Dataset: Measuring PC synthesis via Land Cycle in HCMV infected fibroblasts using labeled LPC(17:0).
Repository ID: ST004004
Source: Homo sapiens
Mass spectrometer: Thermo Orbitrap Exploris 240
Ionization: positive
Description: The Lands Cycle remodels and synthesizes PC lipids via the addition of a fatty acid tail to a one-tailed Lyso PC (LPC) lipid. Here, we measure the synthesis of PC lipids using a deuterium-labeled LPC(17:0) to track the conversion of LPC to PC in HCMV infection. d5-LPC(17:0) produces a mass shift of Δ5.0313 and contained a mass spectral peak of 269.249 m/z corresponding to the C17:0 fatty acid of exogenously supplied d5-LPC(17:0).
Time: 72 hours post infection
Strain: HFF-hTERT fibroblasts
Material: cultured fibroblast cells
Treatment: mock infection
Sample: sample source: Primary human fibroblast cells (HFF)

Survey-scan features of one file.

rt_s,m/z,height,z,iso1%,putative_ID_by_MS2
741,876.801,2.0e7,1,63,
741,960.895,9.4e6,1,68,
741,881.757,2.8e6,1,61,C55H102O6 [M+Na]+
741,946.879,2.0e6,1,75,
741,918.848,1.0e6,1,66,
742,369.352,2.3e7,1,30,
742,668.634,1.7e7,1,53,
742,752.728,9.9e6,1,60,
742,673.589,8.7e6,1,51,
742,1319.234,8.0e6,1,103,C90H160NO4+
742,1324.189,3.7e6,1,103,
742,738.712,1.7e6,1,58,
742,710.681,1.4e6,1,55,
746,972.895,1.0e6,1,72,
746,902.817,8.4e6,1,67,TG 54:3; C57H104O6 [M+NH4]+
746,986.911,4.9e6,1,68,
746,907.772,1.9e6,1,63,
750,778.744,2.0e6,1,57,
750,694.650,1.6e6,1,52,
750,699.605,1.3e6,1,48,
756,852.802,2.4e6,1,60,
756,936.895,2.1e6,1,72,
761,878.817,5.0e6,1,59,
761,962.911,4.1e6,1,70,
761,883.772,1.3e6,1,59,C55H104O6 [M+Na]+
765,989.930,2.1e6,1,36,
766,909.788,1.0e6,1,61,
766,904.833,4.1e6,1,64,
766,675.605,2.1e6,1,53,
766,754.744,1.2e6,1,51,
767,988.926,3.0e6,-,-,
767,369.352,1.5e6,1,31,
770,701.621,1.5e6,1,52,
771,780.759,1.4e6,1,61,
771,696.665,1.2e6,1,54,
782,880.833,1.7e6,1,54,TG 52:0; C55H106O6 [M+NH4]+
782,964.927,1.7e6,1,64,
787,906.848,1.2e6,1,61,TG 54:1; C57H108O6 [M+NH4]+
787,990.942,1.2e6,1,66,
804,992.958,1.6e6,1,72,
805,908.864,1.8e6,1,64,
824,752.728,1.3e6,1,62,
824,757.683,1.3e6,1,55,
825,836.822,1.5e6,1,72,
850,864.853,1.2e6,1,66,
850,780.759,1.1e6,1,62,
1037,492.405,2.3e6,-,-,
1039,399.178,2.2e6,-,-,
1068,441.225,1.1e6,-,-,
1074,394.223,1.1e6,-,-,
1347,760.586,1.4e6,1,47,PC 34:1; C42H82NO8P [M+H]+
1347,732.554,1.4e6,1,45,
1623,256.263,7.4e6,1,18,
1635,284.295,6.6e6,1,20,
1647,413.266,3.0e6,1,28,
1649,391.284,8.1e6,1,27,
1649,492.405,5.3e6,1,32,
1649,478.389,1.1e6,1,32,
1656,338.342,3.1e6,1,24,C22H43NO [M+H]+
